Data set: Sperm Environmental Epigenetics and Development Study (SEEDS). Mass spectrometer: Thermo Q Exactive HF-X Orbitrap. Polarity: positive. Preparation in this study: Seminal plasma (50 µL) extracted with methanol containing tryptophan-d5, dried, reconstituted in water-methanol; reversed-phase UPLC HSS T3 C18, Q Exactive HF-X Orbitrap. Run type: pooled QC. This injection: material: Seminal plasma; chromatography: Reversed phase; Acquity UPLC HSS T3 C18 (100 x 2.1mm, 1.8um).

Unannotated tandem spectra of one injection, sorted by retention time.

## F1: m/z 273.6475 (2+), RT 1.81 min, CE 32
vs (above 50% of base peak): 70.0289 / 72.0809 / 129.1024 / 258.1449. s (20-50%): 84.0808 / 101.0712 / 130.0864 / 145.0610 / 147.1128 / 226.1187 / 257.1603 / 431.2603. m (5-20%): 173.0565 / 275.1721.

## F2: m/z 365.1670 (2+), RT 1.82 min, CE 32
vs (above 50% of base peak): 70.0653 / 116.0703 / 221.0683 / 243.5795. s (20-50%): 87.0554. m (5-20%): 88.0391 / 113.0345 / 184.0719 / 212.0647 / 235.0682 / 318.6223 / 339.6249 / 348.1397 / 501.2358.

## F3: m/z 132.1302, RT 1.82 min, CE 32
vs (above 50% of base peak): 86.0965. m (5-20%): 69.0701. w (below 5%): 87.1000.

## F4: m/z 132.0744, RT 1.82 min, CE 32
vs (above 50% of base peak): 86.0965. m (5-20%): 69.0700. w (below 5%): 55.4847 / 59.4040 / 71.5758 / 94.4822 / 118.2449.

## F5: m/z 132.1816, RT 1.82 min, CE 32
vs (above 50% of base peak): 86.0965. m (5-20%): 69.0701. w (below 5%): 87.1004.

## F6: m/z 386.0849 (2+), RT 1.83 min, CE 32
vs (above 50% of base peak): 386.2176. s (20-50%): 385.3323.

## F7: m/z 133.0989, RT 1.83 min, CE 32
vs (above 50% of base peak): 87.1002. s (20-50%): 86.0964. m (5-20%): 70.0736. w (below 5%): 52.9584 / 56.9426 / 69.0703 / 86.9534 / 104.9645.

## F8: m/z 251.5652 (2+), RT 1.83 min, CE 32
vs (above 50% of base peak): 102.0551 / 229.0549. s (20-50%): 84.0445 / 88.0393 / 220.0503 / 328.0585. m (5-20%): 59.0368 / 70.0286 / 85.0287 / 187.1088 / 194.0501 / 229.5565 / 267.0464 / 356.0516.

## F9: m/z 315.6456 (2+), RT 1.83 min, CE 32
vs (above 50% of base peak): 70.0653. s (20-50%): 116.0707 / 497.2092 / 498.1954. m (5-20%): 84.0444 / 102.0554 / 112.0872 / 115.0862 / 226.5981 / 249.6019 / 383.1664 / 426.2063 / 469.2125 / 499.1938.

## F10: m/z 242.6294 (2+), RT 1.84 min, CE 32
vs (above 50% of base peak): 86.0965 / 156.0770 / 173.1286 / 221.0655. s (20-50%): 60.0447 / 104.1069 / 110.0716 / 183.9122 / 248.1140 / 249.0982 / 266.1228 / 267.1085. m (5-20%): 128.1079 / 220.1197.

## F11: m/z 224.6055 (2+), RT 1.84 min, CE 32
vs (above 50% of base peak): 227.0413. m (5-20%): 84.0446 / 187.1075 / 207.0327 / 208.0331 / 209.0312 / 210.0115 / 228.0220 / 229.0079. w (below 5%): 130.0502 / 177.0768 / 211.0050 / 215.1032 / 226.1229.

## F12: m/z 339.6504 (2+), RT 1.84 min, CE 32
vs (above 50% of base peak): 128.0341 / 129.1021 / 221.0684 / 243.5799. s (20-50%): 82.0286 / 84.0450 / 235.0659 / 236.1138 / 244.0790 / 245.1172 / 316.6503 / 378.1956. m (5-20%): 84.0806 / 106.0493.

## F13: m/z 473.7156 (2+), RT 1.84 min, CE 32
vs (above 50% of base peak): 129.1022 / 133.0609 / 703.3415. s (20-50%): 88.0395 / 186.1243 / 227.0668 / 244.0934 / 445.2404. m (5-20%): 70.0654 / 84.0447 / 84.0808 / 261.1570 / 532.2769 / 704.3381.

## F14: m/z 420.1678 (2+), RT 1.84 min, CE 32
vs (above 50% of base peak): 110.0721 / 156.0756. s (20-50%): 84.0449 / 101.0707 / 129.1393 / 176.0674 / 742.9442.

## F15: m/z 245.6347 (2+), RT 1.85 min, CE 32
vs (above 50% of base peak): 113.0346. m (5-20%): 86.0964 / 274.1870. w (below 5%): 74.0599 / 84.0444 / 114.0383 / 116.0704 / 133.0474 / 175.1185 / 201.1234 / 223.0647 / 227.1053 / 229.1186 / 389.2165.

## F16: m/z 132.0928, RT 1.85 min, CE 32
vs (above 50% of base peak): 86.0964. m (5-20%): 69.0701.

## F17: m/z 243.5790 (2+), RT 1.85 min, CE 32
vs (above 50% of base peak): 221.0683. m (5-20%): 84.0446 / 104.1072 / 129.0656 / 148.5502 / 157.5558 / 172.5600 / 173.1291 / 212.0627 / 221.5697 / 226.0639 / 227.0667 / 235.0668 / 243.5796.

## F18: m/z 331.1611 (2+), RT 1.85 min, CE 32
vs (above 50% of base peak): 72.0809 / 129.1025. s (20-50%): 84.0810 / 88.0393 / 145.0610 / 226.1187 / 239.1515 / 240.1341 / 372.1880 / 373.1725 / 390.1984. m (5-20%): 127.0498 / 173.0555 / 262.1385.

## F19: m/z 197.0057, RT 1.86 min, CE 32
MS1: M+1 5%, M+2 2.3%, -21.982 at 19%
vs (above 50% of base peak): 169.0914 / 197.0067. s (20-50%): 179.0748. m (5-20%): 130.9817 / 155.0744.

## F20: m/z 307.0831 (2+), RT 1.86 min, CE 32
vs (above 50% of base peak): 84.0445 / 130.0500. s (20-50%): 177.0329 / 231.0438 / 355.0735. m (5-20%): 70.0652 / 76.0392 / 131.0451 / 179.0489 / 209.0042 / 235.0203 / 243.0422 / 257.0764 / 298.5711.

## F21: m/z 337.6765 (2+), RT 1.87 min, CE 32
vs (above 50% of base peak): 72.0809 / 84.0445 / 129.1023 / 147.1129 / 258.1451. s (20-50%): 84.0809 / 101.0712 / 102.0552 / 130.0864 / 257.1609 / 275.1720 / 355.1620 / 431.2612. m (5-20%): 240.1339.

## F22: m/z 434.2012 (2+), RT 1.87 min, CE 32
vs (above 50% of base peak): 110.0714 / 129.1023 / 434.2014. s (20-50%): 84.0808. m (5-20%): 84.0445 / 239.1139 / 240.1356 / 257.1240 / 355.1617 / 360.6745 / 374.6715 / 383.6773 / 425.1965 / 425.6922.

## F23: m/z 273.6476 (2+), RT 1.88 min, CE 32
vs (above 50% of base peak): 70.0652 / 129.1010 / 159.0773 / 185.9487 / 227.0238 / 229.0397. s (20-50%): 156.9474 / 157.9534 / 167.0350 / 169.9538 / 228.0966 / 245.0336 / 258.1432 / 263.0481.

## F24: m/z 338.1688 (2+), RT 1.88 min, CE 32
vs (above 50% of base peak): 72.0810 / 84.0445 / 129.1026 / 147.1127 / 258.1447 / 355.1608. s (20-50%): 84.0810 / 101.0710 / 102.0549 / 130.0866 / 257.1602 / 275.1718 / 431.2614. m (5-20%): 181.0596.

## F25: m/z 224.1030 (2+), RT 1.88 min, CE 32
vs (above 50% of base peak): 226.0436. m (5-20%): 208.0330 / 221.1037 / 227.0409 / 228.0220. w (below 5%): 110.0717 / 136.0760 / 176.0809 / 207.0325 / 210.0118 / 215.5890 / 229.0045 / 249.0972.

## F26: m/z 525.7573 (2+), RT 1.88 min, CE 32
vs (above 50% of base peak): 525.7578. m (5-20%): 84.0445 / 101.0711 / 110.0714 / 129.1024 / 355.1210 / 431.2727 / 481.2337 / 517.2569 / 568.3344. w (below 5%): 84.0807 / 227.0650 / 404.2135 / 482.1566.

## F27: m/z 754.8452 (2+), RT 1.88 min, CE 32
vs (above 50% of base peak): 754.8494. s (20-50%): 110.0714. m (5-20%): 164.1183 / 209.1398 / 237.1348 / 605.3326 / 857.4285 / 1272.5421. w (below 5%): 138.0665 / 334.1511 / 352.1644 / 686.3286 / 745.8422 / 746.3412.

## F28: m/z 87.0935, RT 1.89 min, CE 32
vs (above 50% of base peak): 53.0028 / 54.0061 / 69.0701 / 70.0736.

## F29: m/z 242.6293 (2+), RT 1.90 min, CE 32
vs (above 50% of base peak): 104.1072. s (20-50%): 86.0968 / 110.0713 / 173.1284 / 225.0907. m (5-20%): 60.5360 / 156.0775 / 166.0730 / 183.9131 / 195.0776 / 198.0881 / 224.1061 / 249.0989 / 267.1165.

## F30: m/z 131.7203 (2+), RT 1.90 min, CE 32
vs (above 50% of base peak): 86.0965.

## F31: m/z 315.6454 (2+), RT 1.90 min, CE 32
vs (above 50% of base peak): 86.0965 / 196.0948. s (20-50%): 70.0655 / 143.0330 / 204.0326 / 269.1175 / 287.1281 / 297.1130 / 298.1205. m (5-20%): 116.0707 / 156.0321 / 184.0252 / 186.0407 / 498.2114.

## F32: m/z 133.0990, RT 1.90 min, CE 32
vs (above 50% of base peak): 87.1002. s (20-50%): 86.0963. w (below 5%): 66.9057.

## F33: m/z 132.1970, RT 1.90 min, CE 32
vs (above 50% of base peak): 86.0965. w (below 5%): 87.1007.

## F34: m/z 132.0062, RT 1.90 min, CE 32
vs (above 50% of base peak): 86.0965.

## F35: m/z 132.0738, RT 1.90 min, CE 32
vs (above 50% of base peak): 86.0965.

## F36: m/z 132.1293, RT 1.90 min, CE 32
vs (above 50% of base peak): 86.0965. w (below 5%): 87.1001.

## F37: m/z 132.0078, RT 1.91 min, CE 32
vs (above 50% of base peak): 86.0965.

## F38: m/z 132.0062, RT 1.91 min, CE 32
vs (above 50% of base peak): 86.0965.

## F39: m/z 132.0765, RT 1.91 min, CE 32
vs (above 50% of base peak): 86.0965.

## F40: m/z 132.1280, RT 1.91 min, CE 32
vs (above 50% of base peak): 86.0965. w (below 5%): 87.1001.

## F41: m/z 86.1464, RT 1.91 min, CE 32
vs (above 50% of base peak): 53.0026 / 69.0704. s (20-50%): 51.4693 / 67.1997.

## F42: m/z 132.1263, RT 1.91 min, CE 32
vs (above 50% of base peak): 86.0965. w (below 5%): 87.1003.

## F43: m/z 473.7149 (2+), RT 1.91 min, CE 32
vs (above 50% of base peak): 129.1021 / 133.0612 / 244.0924 / 703.3463. s (20-50%): 84.0807 / 88.0395 / 176.0672 / 186.1227 / 227.0678 / 445.2397 / 456.1960 / 532.2728. m (5-20%): 70.0655 / 132.1022.

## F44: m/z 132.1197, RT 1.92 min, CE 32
vs (above 50% of base peak): 86.0965. w (below 5%): 87.1006.

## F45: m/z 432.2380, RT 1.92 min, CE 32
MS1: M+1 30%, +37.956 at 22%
vs (above 50% of base peak): 301.1434 / 319.1541. s (20-50%): 206.0699. m (5-20%): 170.0485 / 171.0325 / 188.0592. w (below 5%): 56.9651 / 140.0388 / 153.0223 / 189.0435 / 224.0814 / 284.1160 / 302.1310 / 337.1672.

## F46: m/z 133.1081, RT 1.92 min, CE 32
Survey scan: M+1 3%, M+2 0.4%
vs (above 50% of base peak): 87.1002. s (20-50%): 86.0966. w (below 5%): 133.1049.

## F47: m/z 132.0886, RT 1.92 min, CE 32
vs (above 50% of base peak): 86.0965.

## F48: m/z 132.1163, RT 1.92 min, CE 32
vs (above 50% of base peak): 86.0965. w (below 5%): 87.1002.

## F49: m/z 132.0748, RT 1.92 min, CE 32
vs (above 50% of base peak): 86.0965.

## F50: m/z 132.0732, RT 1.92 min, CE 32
vs (above 50% of base peak): 86.0965.

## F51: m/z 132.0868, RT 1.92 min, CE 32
vs (above 50% of base peak): 86.0965.

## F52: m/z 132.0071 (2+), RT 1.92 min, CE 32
vs (above 50% of base peak): 86.0965.

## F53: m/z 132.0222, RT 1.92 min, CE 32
vs (above 50% of base peak): 86.0965.

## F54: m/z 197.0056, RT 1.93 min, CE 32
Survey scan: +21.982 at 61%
vs (above 50% of base peak): 62.9822 / 130.0011 / 130.9823 / 171.0021.

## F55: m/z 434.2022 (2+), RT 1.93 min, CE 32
vs (above 50% of base peak): 110.0714 / 129.1022 / 434.2009. s (20-50%): 84.0809. m (5-20%): 84.0448 / 239.1128 / 240.1366 / 257.1244 / 321.1532 / 355.1631 / 360.6727 / 374.6728 / 425.1958 / 425.6927.

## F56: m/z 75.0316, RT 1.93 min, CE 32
vs (above 50% of base peak): 57.0338. s (20-50%): 55.9352 / 56.9427 / 57.0531 / 72.9374. m (5-20%): 56.9656 / 58.0296.

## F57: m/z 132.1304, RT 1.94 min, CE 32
vs (above 50% of base peak): 86.0965. w (below 5%): 87.1003.

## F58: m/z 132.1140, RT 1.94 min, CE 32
vs (above 50% of base peak): 86.0965.

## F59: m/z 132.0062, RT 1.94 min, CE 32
vs (above 50% of base peak): 86.0965.

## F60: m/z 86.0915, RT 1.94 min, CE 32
vs (above 50% of base peak): 53.0027 / 69.0703 / 73.3710 / 78.2418.

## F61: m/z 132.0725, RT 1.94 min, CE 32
vs (above 50% of base peak): 86.0965.

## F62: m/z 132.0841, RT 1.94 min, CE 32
vs (above 50% of base peak): 86.0965.

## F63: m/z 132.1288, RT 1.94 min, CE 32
vs (above 50% of base peak): 86.0965. w (below 5%): 87.1002.

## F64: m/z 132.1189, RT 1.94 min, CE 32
vs (above 50% of base peak): 86.0965. w (below 5%): 87.1002.

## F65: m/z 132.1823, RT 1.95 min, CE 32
vs (above 50% of base peak): 86.0965. w (below 5%): 87.1003.

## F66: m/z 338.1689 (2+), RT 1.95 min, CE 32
vs (above 50% of base peak): 72.0808 / 84.0445 / 129.1023 / 147.1131 / 258.1447 / 355.1609. s (20-50%): 84.0810 / 101.0715 / 102.0550 / 130.0864 / 257.1610 / 275.1709 / 431.2604. m (5-20%): 240.1347.

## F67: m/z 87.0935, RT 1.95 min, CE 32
vs (above 50% of base peak): 69.0702 / 70.0737. s (20-50%): 53.0026 / 54.0059.

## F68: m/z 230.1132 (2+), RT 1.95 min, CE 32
vs (above 50% of base peak): 110.0599 / 156.5871. s (20-50%): 82.0652 / 84.0443 / 86.0966 / 128.0711 / 165.5933 / 175.1193 / 212.1019 / 286.1508 / 304.1605. m (5-20%): 70.0656 / 116.0707 / 221.1086.

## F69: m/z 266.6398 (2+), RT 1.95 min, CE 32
vs (above 50% of base peak): 84.0444 / 183.1127. s (20-50%): 70.0652 / 72.0809 / 102.0551 / 112.0872 / 130.0497 / 135.0170 / 286.1508 / 304.1608 / 367.2080. m (5-20%): 115.0865 / 157.1087 / 184.1129.

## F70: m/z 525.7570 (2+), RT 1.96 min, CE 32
vs (above 50% of base peak): 525.7580. m (5-20%): 84.0442 / 101.0715 / 110.0710 / 129.1023 / 176.0661 / 227.0677 / 355.1266 / 431.2722 / 481.2310 / 517.2434 / 568.3307. w (below 5%): 84.0806 / 129.0662.

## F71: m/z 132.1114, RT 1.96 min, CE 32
vs (above 50% of base peak): 86.0965. w (below 5%): 87.0997.

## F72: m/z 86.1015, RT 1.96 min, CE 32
vs (above 50% of base peak): 53.0024 / 69.0697. s (20-50%): 62.0253.

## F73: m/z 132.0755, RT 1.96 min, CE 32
vs (above 50% of base peak): 86.0965.

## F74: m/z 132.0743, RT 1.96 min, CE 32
vs (above 50% of base peak): 86.0964.

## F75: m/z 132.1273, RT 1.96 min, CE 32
vs (above 50% of base peak): 86.0964. w (below 5%): 87.1002.

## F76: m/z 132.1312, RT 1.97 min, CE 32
vs (above 50% of base peak): 86.0965. w (below 5%): 87.1002.

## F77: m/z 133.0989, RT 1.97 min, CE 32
vs (above 50% of base peak): 87.1002. s (20-50%): 86.0964.

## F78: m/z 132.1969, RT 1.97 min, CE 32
vs (above 50% of base peak): 86.0965. w (below 5%): 87.0998.

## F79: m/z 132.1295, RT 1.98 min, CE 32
vs (above 50% of base peak): 86.0965. w (below 5%): 87.1002.

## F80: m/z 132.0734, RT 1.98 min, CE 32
vs (above 50% of base peak): 86.0965. w (below 5%): 87.1007.

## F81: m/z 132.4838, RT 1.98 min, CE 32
vs (above 50% of base peak): 86.0965. w (below 5%): 87.1010.

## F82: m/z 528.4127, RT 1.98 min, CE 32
vs (above 50% of base peak): 176.0672. s (20-50%): 61.3137 / 75.7276 / 80.8049 / 86.3500 / 205.7454 / 405.9847.

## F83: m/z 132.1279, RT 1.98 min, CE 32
vs (above 50% of base peak): 86.0965. w (below 5%): 87.1002.

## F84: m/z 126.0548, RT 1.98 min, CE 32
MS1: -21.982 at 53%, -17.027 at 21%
vs (above 50% of base peak): 84.0444 / 108.0443 / 126.0535. s (20-50%): 80.0498 / 98.0599 / 109.0279. m (5-20%): 55.0183 / 56.0499 / 81.0334 / 81.0448 / 82.0648 / 84.0811 / 99.0441 / 113.0190.

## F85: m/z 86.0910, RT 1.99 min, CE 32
vs (above 50% of base peak): 53.0027 / 69.0701.

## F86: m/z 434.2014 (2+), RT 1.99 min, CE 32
vs (above 50% of base peak): 110.0714 / 129.1023 / 434.2014. s (20-50%): 84.0808 / 425.1949. m (5-20%): 84.0444 / 239.1132 / 240.1357 / 257.1229 / 355.1642 / 360.6758 / 374.6727 / 383.6761 / 425.6918.

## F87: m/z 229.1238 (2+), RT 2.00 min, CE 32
vs (above 50% of base peak): 74.0600 / 84.0444 / 110.0721 / 142.0863 / 243.1089 / 251.1505. s (20-50%): 56.0498 / 70.0654 / 166.0612 / 225.0979 / 230.9968 / 234.1232 / 338.1841 / 356.1934.

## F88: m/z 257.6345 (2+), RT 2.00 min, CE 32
vs (above 50% of base peak): 84.0445 / 183.1131 / 286.1514. s (20-50%): 70.0655 / 72.0809 / 102.0549 / 104.1074 / 112.0869 / 158.1170 / 212.1294 / 304.1626 / 367.2098. m (5-20%): 86.0966 / 130.0501.

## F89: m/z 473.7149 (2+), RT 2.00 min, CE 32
vs (above 50% of base peak): 129.1023 / 133.0611 / 244.0910 / 703.3361. s (20-50%): 88.0393 / 186.1250 / 227.0647 / 261.1563 / 445.2399 / 456.1929. m (5-20%): 70.0657 / 84.0445 / 84.0809 / 473.7118.

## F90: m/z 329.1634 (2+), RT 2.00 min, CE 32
vs (above 50% of base peak): 72.0809 / 84.0447 / 129.1025 / 176.0660 / 258.1447. s (20-50%): 84.0808 / 130.0864 / 147.1127 / 355.1614. m (5-20%): 101.0718 / 240.1349 / 257.1628 / 275.1727 / 337.1512.

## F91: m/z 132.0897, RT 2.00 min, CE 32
vs (above 50% of base peak): 86.0966. w (below 5%): 87.0979 / 95.5602 / 108.3770.
